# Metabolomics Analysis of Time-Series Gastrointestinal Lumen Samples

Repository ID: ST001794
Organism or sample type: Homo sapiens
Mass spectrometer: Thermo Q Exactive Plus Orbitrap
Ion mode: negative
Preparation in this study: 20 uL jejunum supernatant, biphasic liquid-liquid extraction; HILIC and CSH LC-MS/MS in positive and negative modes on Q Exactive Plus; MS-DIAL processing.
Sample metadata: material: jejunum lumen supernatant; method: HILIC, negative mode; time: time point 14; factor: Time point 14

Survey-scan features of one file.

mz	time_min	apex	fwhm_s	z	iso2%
125.0734	5.53	9.9e4	3	-	-
124.8225	5.53	5.4e5	3	-	-
124.8254	5.53	2.5e5	3	-	-
125.0709	5.53	8.1e4	3	-	-
480.2771	5.54	1.1e5	3	-	-
331.0118	5.54	3.8e5	4	1	-
483.2725	5.54	3.8e5	3	1	-
464.2998	5.54	2.6e5	3	1	-
498.0714	5.55	1.8e5	1	-	-
286.6208	5.55	8.1e4	2	-	-
169.8325	5.55	2.0e5	2	-	-
167.8352	5.55	1.6e5	3	-	-
171.8300	5.55	1.1e5	2	-	-
496.2727	5.56	4.4e5	3	1	-
568.3606	5.56	4.0e5	2	1	-
339.0920	5.56	4.0e5	3	1	-
309.0816	5.56	2.3e5	3	1	-
162.8375	5.56	1.5e5	3	-	-
160.8404	5.56	1.4e5	3	-	-
257.8181	5.56	7.7e4	2	-	-
199.0710	5.57	1.0e5	3	-	-
197.8066	5.57	7.9e4	2	-	-
566.3447	5.57	4.3e5	2	1	-
164.0562	5.57	2.9e5	3	1	-
281.0868	5.57	8.7e4	4	-	-
248.0951	5.58	6.1e5	4	1	5
116.9269	5.59	1.7e5	6	-	-
115.0192	5.59	8.6e4	14	-	-
87.0071	5.60	8.7e4	5	-	-
564.3290	5.61	6.0e5	2	1	-
554.3142	5.61	1.8e5	3	-	-
478.2925	5.62	5.9e5	2	1	-
463.2337	5.62	4.0e5	3	1	4
60.0368	5.62	1.6e5	3	-	-
530.3007	5.62	8.4e4	2	1	31
392.2310	5.63	1.0e5	2	-	-
292.6211	5.63	2.7e5	2	2	-
727.3533	5.63	2.6e5	2	1	13
286.6210	5.63	2.2e5	2	2	-
356.2543	5.63	2.1e5	2	1	-
484.2727	5.63	1.4e5	3	1	-
538.3133	5.65	2.1e5	2	1	-
184.0713	5.65	1.5e5	3	1	-
559.3291	5.65	1.4e5	3	1	-
507.2218	5.65	4.3e5	2	1	6
61.8146	5.65	3.3e5	3	-	-
111.0296	5.65	1.2e5	2	-	-
61.9261	5.65	1.0e5	3	-	-
139.0823	5.65	1.0e5	3	-	-
61.8156	5.65	9.3e4	3	-	-
423.2852	5.66	1.5e5	3	1	-
280.6111	5.66	3.8e5	3	2	-
514.2827	5.66	3.7e5	3	1	5
560.2341	5.66	1.4e5	2	1	6
316.9962	5.66	7.7e4	3	-	-
61.9868	5.67	1.6e5	7	-	-
239.0549	5.67	1.1e5	5	1	-
647.3787	5.67	9.6e4	3	1	-
279.0202	5.67	1.9e5	5	1	37
245.0392	5.67	8.9e4	4	-	-
140.9844	5.67	8.8e4	7	-	-
111.0296	5.68	3.7e5	2	1	-
116.9269	5.68	2.1e5	2	-	-
452.2769	5.68	1.1e5	2	1	-
529.3002	5.69	3.9e5	2	1	-
365.1071	5.69	1.9e5	3	1	-
329.0634	5.70	1.7e5	3	1	28
474.2611	5.70	1.7e5	2	1	-
252.5715	5.70	1.1e5	2	2	-
512.2978	5.70	8.5e4	2	1	-
310.1147	5.70	8.2e4	2	-	-
61.9868	5.71	2.2e5	4	-	-
111.0296	5.71	5.4e5	4	-	-
201.0252	5.71	1.0e5	7	-	-
158.0192	5.71	8.2e4	7	-	-
65.0129	5.72	2.4e5	20	-	-
115.0133	5.73	8.2e4	7	-	-
341.0632	5.74	1.4e5	4	1	27
305.0868	5.74	1.1e5	4	-	-
194.0445	5.75	2.0e5	4	-	-
287.0893	5.76	5.8e5	3	1	32
286.6211	5.76	2.5e5	2	2	-
236.0553	5.76	2.3e5	13	-	-
478.3158	5.76	2.2e5	4	1	-
129.0177	5.77	2.3e5	6	1	-
512.2671	5.77	1.9e5	3	1	-
331.0801	5.77	1.0e5	3	-	-
215.0315	5.77	9.4e4	9	-	-
101.0228	5.77	9.2e4	34	-	-
227.1025	5.77	8.0e4	4	-	-
295.1036	5.77	7.5e4	3	-	-
464.2762	5.77	7.4e4	2	-	-
61.9868	5.78	2.1e5	5	-	-
257.0657	5.78	1.6e5	5	1	-
235.0714	5.78	1.2e5	4	1	-
331.0118	5.79	9.8e4	3	1	-
464.3003	5.80	1.2e5	3	1	-
435.1983	5.80	1.1e5	3	-	-
273.0609	5.80	8.6e4	5	-	-
307.6262	5.80	8.2e4	2	2	-
